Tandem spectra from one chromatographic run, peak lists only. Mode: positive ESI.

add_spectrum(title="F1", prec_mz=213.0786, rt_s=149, mass=[94.0989, 138.0330, 147.0467, 182.0619, 191.0604, 195.0907, 196.1049, 205.0166, 208.1272, 213.0797], height=[193, 330, 242, 225, 247, 266, 182, 274, 182, 999])

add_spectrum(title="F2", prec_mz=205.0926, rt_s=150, mass=[152.0592, 161.0645, 163.0280, 174.0738, 182.0025, 183.0790, 184.0825, 186.9620, 189.0413, 205.0908], height=[27, 181, 16, 23, 14, 143, 7, 20, 19, 999])

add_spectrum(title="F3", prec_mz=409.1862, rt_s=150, mass=[228.1299, 293.9105, 348.9888, 352.8824, 389.1319, 395.1942, 399.4264, 407.1908, 407.2171, 409.1853], height=[49, 48, 48, 52, 47, 52, 58, 51, 47, 999])

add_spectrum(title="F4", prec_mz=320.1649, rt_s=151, mass=[107.0555, 115.0525, 135.0550, 163.0495, 228.1207, 245.1046, 281.9283, 288.9175, 289.0644, 320.1624], height=[71, 78, 133, 488, 83, 72, 91, 68, 69, 999])

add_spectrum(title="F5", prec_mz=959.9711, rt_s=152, mass=[86.0961, 311.9927, 329.0913, 408.1623, 535.7859, 583.5446, 745.8376, 765.9244, 957.9864, 959.9623], height=[155, 128, 115, 117, 136, 152, 113, 114, 100, 999])

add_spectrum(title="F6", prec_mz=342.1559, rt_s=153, mass=[173.0764, 181.0486, 194.0396, 236.1178, 253.0792, 262.8745, 286.9321, 297.1457, 306.1311, 327.1955], height=[462, 999, 595, 425, 542, 531, 632, 521, 500, 739])

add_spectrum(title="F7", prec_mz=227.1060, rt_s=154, mass=[161.0648, 183.0785, 189.0442, 196.0831, 205.0910, 206.0918, 207.0539, 215.0655, 219.0755, 227.1051], height=[83, 90, 48, 8, 190, 9, 69, 11, 11, 999])

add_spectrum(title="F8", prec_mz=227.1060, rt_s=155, mass=[139.0511, 161.0650, 183.0782, 189.0424, 196.0868, 205.0913, 206.0926, 207.0546, 225.0647, 227.1050], height=[7, 56, 76, 33, 5, 180, 8, 41, 6, 999])

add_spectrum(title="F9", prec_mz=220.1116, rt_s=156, mass=[131.0617, 133.0925, 141.0641, 174.1324, 175.0591, 188.0951, 191.0779, 193.0643, 197.1058, 198.1018], height=[415, 386, 418, 310, 999, 545, 372, 772, 353, 372])

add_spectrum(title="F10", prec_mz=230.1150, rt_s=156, mass=[129.0264, 154.0221, 156.1133, 163.0591, 175.0572, 177.1098, 185.0701, 193.0661, 207.0891, 211.0541], height=[311, 317, 274, 454, 476, 370, 280, 812, 999, 289])

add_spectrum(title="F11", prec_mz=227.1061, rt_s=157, mass=[161.0631, 174.0727, 181.0381, 183.0780, 189.0428, 196.0851, 205.0916, 206.0939, 207.0550, 227.1048], height=[36, 15, 20, 95, 18, 18, 198, 15, 43, 999])

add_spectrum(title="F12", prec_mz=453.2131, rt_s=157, mass=[85.0305, 101.0611, 275.1132, 340.9962, 351.9352, 352.2314, 380.8493, 443.6779, 451.2191, 453.2116], height=[17, 19, 15, 19, 15, 20, 14, 17, 146, 999])

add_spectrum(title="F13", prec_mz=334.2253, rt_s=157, mass=[215.1284, 216.1308, 334.2237], height=[967, 62, 999])

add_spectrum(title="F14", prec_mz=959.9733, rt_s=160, mass=[305.1036, 397.9159, 565.7614, 592.9540, 701.1979, 763.0553, 789.9368, 808.7641, 910.3622, 911.5802], height=[678, 990, 935, 761, 697, 733, 889, 999, 880, 688])

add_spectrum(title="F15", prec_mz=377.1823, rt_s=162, mass=[101.0587, 195.0925, 244.1385, 246.0828, 250.1554, 252.8760, 322.1204, 358.8973, 374.9069, 377.1804], height=[198, 134, 138, 193, 174, 182, 137, 154, 135, 999])

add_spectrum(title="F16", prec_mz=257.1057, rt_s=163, mass=[147.0362, 160.0517, 169.0497, 171.0391, 178.9944, 182.0605, 201.0512, 234.9573, 239.1467, 257.1042], height=[134, 114, 103, 119, 147, 204, 109, 116, 135, 999])

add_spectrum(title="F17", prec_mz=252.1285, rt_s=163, mass=[149.0377, 162.0292, 186.0751, 194.0600, 216.9466, 219.0790, 220.1169, 231.0347, 234.9515, 252.1322], height=[112, 121, 103, 101, 162, 115, 109, 109, 999, 104])

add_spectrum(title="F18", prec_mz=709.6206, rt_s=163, mass=[192.1121, 227.1096, 249.1194, 250.1397, 367.3906, 393.9664, 423.0404, 436.0963, 443.1073, 566.6980], height=[86, 135, 999, 99, 81, 109, 136, 118, 87, 123])

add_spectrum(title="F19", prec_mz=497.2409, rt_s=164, mass=[155.0795, 201.0947, 285.0247, 303.9984, 409.4346, 450.8645, 472.1788, 495.2415, 495.3691, 497.2431], height=[156, 160, 156, 218, 164, 158, 142, 999, 196, 900])

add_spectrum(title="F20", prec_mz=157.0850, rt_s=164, mass=[95.0862, 120.9823, 123.0801, 138.9962, 157.0826], height=[100, 55, 151, 30, 999])

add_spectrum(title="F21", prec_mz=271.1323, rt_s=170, mass=[205.0941, 227.1101, 229.1155, 233.0726, 235.1059, 243.0628, 249.1185, 251.9103, 253.1244, 271.1310], height=[35, 66, 39, 55, 38, 48, 207, 41, 67, 999])

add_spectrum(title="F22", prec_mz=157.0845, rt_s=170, mass=[95.0861, 102.9754, 115.9661, 123.0804, 157.0835], height=[94, 40, 46, 95, 999])

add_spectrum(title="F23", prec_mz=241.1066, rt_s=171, mass=[99.0482, 150.9859, 177.1305, 215.0208, 218.9549, 222.9247, 223.1188, 234.1658, 238.0733, 241.1063], height=[51, 80, 81, 57, 87, 100, 91, 52, 63, 999])

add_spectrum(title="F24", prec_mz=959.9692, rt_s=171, mass=[197.0971, 365.1016, 365.9286, 486.5773, 645.2739, 706.4598, 767.4149, 810.6008, 852.8616, 959.9758], height=[247, 225, 348, 216, 216, 255, 227, 261, 202, 999])

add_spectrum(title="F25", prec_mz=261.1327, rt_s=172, mass=[200.9375, 207.0618, 244.0252, 249.0895, 261.1310], height=[88, 59, 74, 72, 999])

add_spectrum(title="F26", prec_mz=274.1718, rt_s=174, mass=[89.0585, 140.0675, 177.0470, 177.0969, 186.1155, 214.0848, 221.9268, 239.9331, 253.9859, 263.0746], height=[999, 440, 526, 559, 662, 423, 684, 472, 456, 554])

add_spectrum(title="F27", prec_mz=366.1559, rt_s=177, mass=[132.0972, 143.0954, 182.1020, 237.0350, 294.1353, 346.1397, 347.2173, 355.3597, 364.0882, 366.1527], height=[166, 119, 167, 150, 174, 190, 119, 155, 172, 999])

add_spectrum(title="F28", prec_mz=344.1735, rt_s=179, mass=[95.0857, 114.0561, 137.0607, 141.0961, 163.0726, 254.1394, 255.1419, 326.1591, 327.1670, 344.1718], height=[73, 63, 30, 27, 21, 999, 131, 100, 26, 165])

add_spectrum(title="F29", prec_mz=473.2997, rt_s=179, mass=[89.0591, 103.0750, 133.0870, 147.1028, 177.1135, 191.1286, 221.1385, 265.1656, 283.1761, 473.2971], height=[669, 999, 476, 518, 431, 220, 257, 225, 197, 959])

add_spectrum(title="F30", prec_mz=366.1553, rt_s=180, mass=[211.0654, 271.0488, 294.1331, 296.0533, 296.1460, 322.1268, 328.1597, 346.2098, 364.2456, 366.1542], height=[54, 55, 108, 50, 46, 56, 102, 44, 126, 999])

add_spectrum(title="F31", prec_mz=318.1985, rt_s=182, mass=[80.0550, 89.0580, 133.0846, 167.0314, 177.1133, 240.0871, 288.1043, 297.0976, 300.9368, 315.1092], height=[163, 999, 758, 195, 238, 467, 202, 230, 266, 186])

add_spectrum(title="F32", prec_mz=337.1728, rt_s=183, mass=[89.0575, 177.1094, 205.0939, 222.0739, 231.0772, 293.1460, 318.1944, 321.1193, 329.6971, 337.1703], height=[185, 73, 70, 128, 101, 77, 73, 72, 86, 999])

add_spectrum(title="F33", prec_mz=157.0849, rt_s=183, mass=[95.0850, 95.9716, 97.1025, 157.0833], height=[30, 23, 39, 999])

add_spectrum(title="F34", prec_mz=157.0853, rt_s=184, mass=[95.0505, 95.0855, 142.9916, 157.0838], height=[30, 54, 33, 999])

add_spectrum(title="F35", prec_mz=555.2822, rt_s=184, mass=[300.1436, 330.8816, 382.1296, 412.2378, 426.4830, 444.2041, 458.1480, 500.8508, 553.2851, 555.2780], height=[59, 53, 62, 75, 65, 79, 53, 53, 999, 762])

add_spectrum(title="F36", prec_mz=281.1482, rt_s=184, mass=[123.1199, 149.0240, 157.9291, 179.0711, 223.1350, 245.8976, 251.1310, 258.1194, 262.1107, 281.1483], height=[455, 378, 544, 396, 378, 733, 390, 520, 532, 999])

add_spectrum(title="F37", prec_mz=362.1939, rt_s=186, mass=[89.0603, 123.0506, 133.0853, 177.1125, 239.1546, 262.1378, 263.0820, 351.6985, 360.3828, 362.1937], height=[51, 46, 51, 99, 41, 46, 91, 44, 48, 999])

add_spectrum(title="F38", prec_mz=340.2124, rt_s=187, mass=[87.0412, 89.0592, 133.0862, 134.0901, 177.1137, 182.1020, 206.9925, 238.0718, 285.0838, 325.0880], height=[383, 616, 300, 337, 999, 273, 279, 334, 360, 360])

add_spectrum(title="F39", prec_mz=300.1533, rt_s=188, mass=[89.0593, 133.0890, 189.0444, 203.0977, 218.1009, 233.0706, 247.0906, 256.1282, 277.0952, 300.1519], height=[27, 48, 39, 32, 44, 59, 38, 26, 37, 999])

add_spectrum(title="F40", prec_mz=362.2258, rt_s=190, mass=[89.0608, 90.0615, 133.0874, 134.0958, 177.1141, 221.1432, 221.2236, 265.1670, 273.0624, 275.1275], height=[889, 180, 999, 187, 730, 158, 120, 187, 117, 120])

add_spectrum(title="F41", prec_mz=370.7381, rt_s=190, mass=[89.0623, 133.0861, 177.1119, 177.1369, 190.1198, 199.1340, 221.1380, 336.8622, 351.8665, 362.2239], height=[569, 999, 436, 416, 240, 242, 635, 248, 211, 434])

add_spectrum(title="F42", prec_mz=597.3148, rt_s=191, mass=[203.0388, 235.0923, 528.7981, 539.3148, 540.2959, 541.3110, 585.2214, 589.2826, 594.3631, 597.3108], height=[40, 37, 38, 95, 44, 45, 45, 56, 63, 999])

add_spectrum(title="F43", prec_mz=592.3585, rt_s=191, mass=[103.0404, 288.1577, 315.1311, 333.0470, 378.1211, 412.9947, 418.1488, 465.8274, 575.3301, 592.3560], height=[234, 154, 145, 145, 159, 198, 138, 169, 181, 999])

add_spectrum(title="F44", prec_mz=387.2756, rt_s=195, mass=[204.1193, 205.1313, 206.1340, 223.1461, 229.0713, 254.1396, 274.9064, 325.1013, 334.9082, 375.8763], height=[100, 999, 196, 92, 84, 84, 85, 98, 100, 87])

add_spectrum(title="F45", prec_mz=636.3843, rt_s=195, mass=[103.0371, 107.0510, 113.0571, 147.1099, 409.9612, 433.5077, 457.1132, 575.5446, 614.7745, 636.3840], height=[402, 241, 195, 367, 177, 252, 175, 183, 225, 999])

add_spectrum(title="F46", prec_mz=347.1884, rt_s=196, mass=[194.9036, 199.0572, 228.1029, 253.8838, 283.1746, 310.0919, 338.8748, 344.1675, 345.1804, 347.1871], height=[20, 19, 21, 20, 22, 22, 22, 29, 60, 999])

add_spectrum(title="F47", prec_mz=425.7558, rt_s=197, mass=[89.0593, 133.0867, 177.1106, 188.1009, 233.0782, 254.1431, 283.1752, 310.0941, 372.1275, 417.2405], height=[492, 586, 290, 280, 260, 191, 298, 251, 193, 999])

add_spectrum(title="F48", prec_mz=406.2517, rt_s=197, mass=[89.0596, 90.0650, 107.0710, 115.0759, 133.0874, 155.1021, 177.1109, 257.1411, 265.1703, 283.1765], height=[305, 251, 345, 221, 999, 423, 965, 227, 306, 234])

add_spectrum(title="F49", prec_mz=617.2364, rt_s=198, mass=[276.1222, 277.1333, 298.1314, 320.1105, 321.1095, 450.2446, 450.7361, 466.2148, 614.3251, 615.3270], height=[555, 70, 54, 999, 82, 87, 60, 85, 264, 86])

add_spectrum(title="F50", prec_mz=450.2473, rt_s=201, mass=[89.0598, 124.0835, 133.0867, 155.0991, 177.1121, 199.1254, 221.1378, 265.1638, 283.1773, 327.2016], height=[638, 69, 999, 97, 516, 200, 240, 77, 74, 69])

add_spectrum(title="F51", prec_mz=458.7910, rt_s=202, mass=[89.0595, 133.0869, 175.0954, 177.1111, 188.1045, 199.1246, 221.1396, 232.1326, 283.1744, 450.2745], height=[522, 999, 114, 465, 168, 79, 150, 82, 160, 80])

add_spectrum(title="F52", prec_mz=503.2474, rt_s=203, mass=[233.0673, 251.0804, 316.8487, 321.1222, 369.2545, 469.2465, 469.7578, 473.2425, 480.2412, 480.7354], height=[159, 429, 154, 161, 142, 263, 353, 231, 999, 392])

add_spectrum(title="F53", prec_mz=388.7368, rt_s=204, mass=[89.0593, 103.0754, 133.0851, 147.1006, 151.0879, 177.1094, 233.0730, 277.0917, 366.1909, 380.2230], height=[471, 999, 308, 326, 328, 365, 176, 202, 270, 484])

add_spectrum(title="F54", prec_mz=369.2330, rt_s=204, mass=[133.0863, 146.0974, 147.1099, 177.1160, 178.1167, 239.1519, 251.1238, 291.1549, 358.1169, 367.2008], height=[779, 391, 336, 779, 318, 495, 593, 300, 409, 999])

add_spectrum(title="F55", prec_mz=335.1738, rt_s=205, mass=[89.0608, 122.0587, 205.0945, 207.0525, 233.0691, 251.0809, 277.0914, 284.1393, 333.0625, 335.1694], height=[85, 80, 80, 194, 122, 184, 92, 74, 999, 831])

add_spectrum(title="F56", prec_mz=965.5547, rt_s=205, mass=[133.0888, 250.1532, 509.1877, 516.8176, 621.1709, 647.2185, 658.9716, 961.5931, 963.6130, 965.5507], height=[30, 24, 24, 27, 24, 24, 29, 37, 35, 999])

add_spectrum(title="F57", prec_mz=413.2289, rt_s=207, mass=[89.0595, 103.0768, 133.0884, 147.1013, 191.1255, 283.1804, 410.2169, 410.7169, 411.2216, 413.2260], height=[73, 55, 57, 32, 26, 28, 55, 137, 26, 999])

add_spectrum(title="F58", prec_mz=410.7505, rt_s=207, mass=[89.0596, 103.0756, 133.0870, 147.1010, 177.1126, 189.0462, 195.1139, 277.0941, 402.2377, 402.7303], height=[850, 959, 599, 581, 300, 196, 226, 166, 999, 358])

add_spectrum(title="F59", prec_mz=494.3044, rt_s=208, mass=[89.0609, 107.0702, 133.0855, 155.0975, 177.1131, 221.1369, 265.1618, 283.1761, 309.1881, 327.1944], height=[360, 102, 791, 73, 999, 249, 69, 210, 123, 69])

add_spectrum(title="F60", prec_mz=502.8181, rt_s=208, mass=[89.0599, 133.0863, 177.1123, 178.1163, 210.1168, 221.1367, 232.1404, 239.1487, 243.1496, 494.2964], height=[429, 999, 540, 89, 70, 121, 79, 93, 91, 78])

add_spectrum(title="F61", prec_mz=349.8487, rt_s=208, mass=[89.0619, 133.0868, 175.0964, 177.1127, 196.0869, 221.1366, 233.0696, 277.0938, 283.1763, 349.8453], height=[454, 999, 182, 456, 179, 233, 181, 171, 322, 792])

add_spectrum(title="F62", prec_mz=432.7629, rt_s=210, mass=[89.0600, 103.0760, 133.0869, 147.1046, 173.0961, 177.1144, 195.1131, 232.1320, 424.2480, 424.7501], height=[770, 993, 956, 416, 240, 999, 284, 361, 922, 393])

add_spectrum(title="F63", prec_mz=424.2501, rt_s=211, mass=[89.0608, 113.0957, 134.0962, 255.1246, 265.1681, 283.1800, 336.9095, 372.6812, 403.2044, 407.1868], height=[999, 724, 712, 759, 694, 849, 694, 694, 730, 670])

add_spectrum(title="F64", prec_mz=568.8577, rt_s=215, mass=[89.0600, 133.0872, 134.0865, 177.1112, 188.1059, 221.1379, 232.1342, 276.1524, 283.1823, 567.3334], height=[576, 999, 127, 203, 213, 247, 249, 174, 132, 370])

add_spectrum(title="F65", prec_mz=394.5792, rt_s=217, mass=[89.0599, 102.0691, 124.0815, 131.0702, 133.0867, 155.1067, 166.0897, 177.1145, 221.1407, 283.1790], height=[451, 113, 165, 131, 999, 109, 94, 459, 210, 212])

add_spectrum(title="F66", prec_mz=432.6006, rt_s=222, mass=[89.0596, 102.0688, 131.0717, 133.0859, 155.1022, 177.1128, 239.1485, 283.1721, 327.2004, 415.2680], height=[312, 119, 70, 999, 62, 467, 113, 194, 80, 63])

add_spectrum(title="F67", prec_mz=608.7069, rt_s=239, mass=[87.0469, 89.0594, 133.0860, 155.0986, 177.1122, 199.1293, 221.1379, 243.1454, 265.1636, 283.1752], height=[155, 722, 999, 199, 989, 136, 564, 158, 229, 339])

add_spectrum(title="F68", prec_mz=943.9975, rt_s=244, mass=[151.0745, 253.0676, 519.1170, 523.2218, 531.1735, 733.3757, 822.7596, 846.1572, 891.5247, 943.9952], height=[76, 80, 123, 82, 89, 77, 103, 79, 76, 999])

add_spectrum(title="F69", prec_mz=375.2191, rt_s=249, mass=[103.0766, 133.0880, 158.1004, 176.0788, 177.0072, 187.0977, 306.1446, 310.8586, 373.2184, 375.2193], height=[189, 210, 332, 156, 197, 158, 199, 212, 276, 999])

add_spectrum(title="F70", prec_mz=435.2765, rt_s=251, mass=[172.0308, 183.1134, 225.1154, 285.8589, 291.1904, 374.8450, 376.1964, 417.1588, 425.2315, 433.2778], height=[62, 62, 61, 76, 59, 61, 59, 65, 96, 999])

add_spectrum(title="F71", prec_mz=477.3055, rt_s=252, mass=[139.0754, 176.0817, 234.0758, 295.1424, 309.1675, 343.1125, 381.8276, 386.8739, 470.2661, 477.3049], height=[33, 29, 29, 35, 28, 28, 32, 44, 35, 999])

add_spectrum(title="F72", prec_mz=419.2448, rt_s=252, mass=[101.0580, 143.0839, 147.1018, 161.1316, 167.0621, 206.0491, 271.1318, 376.2135, 417.2590, 419.2425], height=[126, 113, 148, 111, 109, 146, 107, 116, 171, 999])

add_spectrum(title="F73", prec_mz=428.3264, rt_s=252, mass=[103.0717, 133.0879, 145.0865, 170.1165, 177.1132, 332.8706, 356.2314, 380.0266, 399.8637, 428.3232], height=[438, 449, 350, 370, 282, 318, 355, 321, 383, 999])

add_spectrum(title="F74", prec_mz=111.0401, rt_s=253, mass=[82.9418, 88.0255, 97.0278, 99.0133, 108.0222], height=[512, 999, 392, 500, 469])

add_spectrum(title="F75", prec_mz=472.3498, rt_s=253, mass=[103.0747, 117.0888, 133.0928, 147.1024, 177.1116, 244.0994, 262.9129, 263.3036, 438.2509, 472.3477], height=[145, 130, 146, 178, 120, 109, 98, 95, 110, 999])

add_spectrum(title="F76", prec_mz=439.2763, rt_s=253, mass=[103.0749, 117.0893, 133.0862, 147.1040, 161.1149, 165.1010, 168.0684, 191.1326, 235.1569, 383.0967], height=[999, 447, 590, 831, 341, 359, 282, 585, 328, 275])

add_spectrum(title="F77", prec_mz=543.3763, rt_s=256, mass=[89.0617, 103.0742, 117.0923, 133.0862, 147.1015, 161.1156, 177.1140, 221.1366, 260.1468, 283.1735], height=[876, 588, 638, 999, 360, 577, 469, 297, 297, 361])

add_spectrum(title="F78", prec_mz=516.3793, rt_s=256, mass=[89.0603, 133.0879, 184.0755, 206.1324, 219.1275, 278.9364, 282.1881, 507.5004, 514.0662, 516.3762], height=[131, 141, 260, 131, 136, 120, 115, 223, 114, 999])

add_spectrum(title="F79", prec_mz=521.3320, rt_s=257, mass=[103.0740, 133.0855, 176.0966, 367.1940, 395.4871, 507.4933, 510.0020, 519.0199, 519.3224, 521.3329], height=[99, 175, 95, 96, 105, 320, 109, 103, 141, 999])

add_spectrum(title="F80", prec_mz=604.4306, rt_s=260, mass=[89.0576, 133.0852, 161.1182, 252.1740, 323.8481, 327.2060, 445.8469, 497.6709, 565.3622, 604.4244], height=[121, 90, 99, 80, 90, 86, 79, 92, 77, 999])

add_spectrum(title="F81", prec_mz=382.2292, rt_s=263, mass=[89.0627, 105.0813, 117.1174, 147.0998, 184.1418, 239.1689, 281.1750, 349.2181, 380.2139, 382.2258], height=[144, 123, 156, 169, 118, 119, 144, 131, 139, 999])

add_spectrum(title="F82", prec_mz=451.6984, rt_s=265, mass=[186.9944, 232.9939, 367.0224, 407.3324, 431.1857, 431.6839, 440.1878, 440.6897, 448.7629, 449.2663], height=[160, 230, 122, 167, 274, 114, 999, 506, 178, 230])

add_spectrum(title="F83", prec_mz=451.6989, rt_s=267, mass=[195.0599, 291.1954, 293.0209, 311.0303, 403.6879, 409.0284, 434.3248, 440.1934, 448.7634, 449.2745], height=[361, 367, 448, 361, 389, 450, 498, 999, 571, 526])

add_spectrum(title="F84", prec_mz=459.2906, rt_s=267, mass=[89.0619, 103.0749, 104.0797, 117.0917, 133.0872, 147.1012, 177.1149, 178.1174, 191.1310, 269.1928], height=[281, 999, 399, 754, 945, 791, 488, 216, 208, 227])

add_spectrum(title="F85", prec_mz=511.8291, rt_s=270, mass=[89.0601, 103.0762, 117.0914, 133.0846, 147.1008, 177.1134, 253.1697, 498.4975, 507.5060, 511.8229], height=[345, 999, 666, 771, 680, 181, 188, 225, 640, 465])

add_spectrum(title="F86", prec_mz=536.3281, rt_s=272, mass=[103.0742, 117.0900, 131.1039, 133.0894, 147.0999, 177.1142, 533.8370, 534.3113, 534.3480, 536.3238], height=[98, 62, 58, 107, 96, 62, 74, 56, 72, 999])

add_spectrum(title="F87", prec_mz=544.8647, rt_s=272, mass=[103.0751, 117.0906, 133.0860, 147.1028, 161.1242, 173.1152, 177.1116, 253.1678, 341.2135, 543.3257], height=[832, 999, 493, 773, 275, 296, 620, 240, 282, 587])

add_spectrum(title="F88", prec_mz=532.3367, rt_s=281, mass=[89.0601, 103.0760, 104.0781, 117.0908, 133.0865, 147.1032, 161.1194, 177.1108, 191.1285, 235.1540], height=[164, 999, 108, 358, 430, 396, 236, 219, 184, 122])

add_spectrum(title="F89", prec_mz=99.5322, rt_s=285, mass=[88.0222, 96.0086, 97.0070], height=[999, 485, 428])

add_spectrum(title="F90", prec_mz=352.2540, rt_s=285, mass=[145.0466, 166.0539, 184.0644, 222.1454, 246.8872, 257.0876, 263.9193, 270.8781, 336.9130, 352.2531], height=[22, 33, 112, 22, 20, 31, 20, 30, 23, 999])

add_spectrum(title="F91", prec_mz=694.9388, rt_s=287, mass=[103.0719, 111.0735, 129.0747, 131.1208, 191.1301, 475.7805, 558.9705, 605.3341, 633.7560, 648.3558], height=[562, 659, 535, 589, 621, 999, 756, 583, 621, 572])

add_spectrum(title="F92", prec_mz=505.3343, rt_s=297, mass=[89.0605, 103.0742, 131.1067, 133.0846, 177.1111, 221.1361, 378.1682, 503.3045, 503.8243, 505.3353], height=[143, 58, 112, 96, 74, 69, 72, 132, 81, 999])

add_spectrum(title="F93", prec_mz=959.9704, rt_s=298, mass=[259.1565, 456.1529, 511.0880, 588.1993, 700.3750, 725.8048, 759.1741, 762.0289, 839.3945, 959.9600], height=[202, 185, 208, 210, 206, 175, 208, 179, 224, 999])

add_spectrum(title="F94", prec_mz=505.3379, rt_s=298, mass=[89.0604, 103.0752, 133.0864, 309.1914, 335.2221, 405.8651, 434.2598, 498.4986, 503.3325, 505.3380], height=[119, 173, 172, 72, 78, 66, 71, 121, 222, 999])

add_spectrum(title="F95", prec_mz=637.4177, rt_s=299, mass=[131.1035, 133.0855, 147.0989, 180.1065, 410.2225, 532.6221, 548.0107, 559.6878, 635.2661, 635.3872], height=[879, 933, 771, 885, 650, 620, 801, 626, 614, 999])

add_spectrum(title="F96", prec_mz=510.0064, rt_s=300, mass=[111.0816, 133.0927, 185.9467, 282.8323, 303.1969, 319.1827, 490.2853, 498.4907, 506.9672, 507.4973], height=[408, 445, 423, 368, 361, 390, 514, 463, 401, 999])

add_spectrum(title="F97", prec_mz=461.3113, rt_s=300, mass=[91.0501, 173.1036, 200.1279, 211.1161, 219.0334, 223.1631, 273.1000, 368.3191, 459.3340, 461.3109], height=[127, 141, 183, 130, 160, 130, 134, 133, 209, 999])

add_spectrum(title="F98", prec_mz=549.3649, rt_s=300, mass=[151.9833, 217.1206, 224.1321, 416.3281, 477.4460, 479.9643, 500.8052, 547.3122, 547.8592, 549.3637], height=[196, 246, 230, 275, 217, 215, 221, 257, 348, 999])

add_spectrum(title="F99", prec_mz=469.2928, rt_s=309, mass=[103.0755, 104.0810, 117.0911, 131.1050, 133.0865, 147.1041, 177.1123, 466.7727, 466.8149, 469.2888], height=[122, 40, 60, 45, 62, 41, 53, 96, 73, 999])

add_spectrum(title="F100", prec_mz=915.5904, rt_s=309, mass=[103.0747, 105.0840, 175.0740, 175.1473, 178.1414, 203.1733, 565.8246, 911.6388, 912.6314, 915.5842], height=[8, 13, 7, 7, 7, 7, 7, 27, 11, 999])

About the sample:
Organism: Homo sapiens
Mass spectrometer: maXis
This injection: method: C18 reverse phase, ESI positive, maXis; extract: ethanol-water 1:1; clinical group: healthy; material: facial skin swab
Dataset: Shiseido skin samples
